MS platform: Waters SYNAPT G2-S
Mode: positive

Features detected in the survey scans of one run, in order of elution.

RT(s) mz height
650 840.329 1.8e2
650 130.960 1.7e2
650 282.278 1.5e2
650 251.089 1.5e2
651 284.294 3.1e2
651 213.106 2.9e2
651 257.101 2.4e2
651 117.953 2.4e2
651 327.196 2.0e2
651 279.193 1.9e2
653 198.180 3.9e2
653 153.121 3.6e2
653 355.212 3.5e2
653 367.267 2.5e2
653 457.282 1.9e2
654 309.148 3.0e2
654 127.972 2.7e2
654 284.239 2.2e2
654 291.192 1.5e2
654 89.053 1.4e2
655 163.034 4.3e2
655 100.503 2.9e2
659 523.206 4.3e2
661 231.171 4.6e2
661 79.047 4.5e2
661 248.126 2.6e2
663 597.250 4.7e2
663 429.246 3.3e2
663 191.100 2.8e2
663 307.188 2.8e2
665 436.351 3.3e2
665 113.052 3.2e2
665 167.981 2.2e2
671 671.292 4.6e2
671 122.957 4.1e2
671 179.138 1.4e2
672 301.141 3.7e2
672 375.219 2.7e2
672 356.299 2.3e2
672 92.959 2.3e2
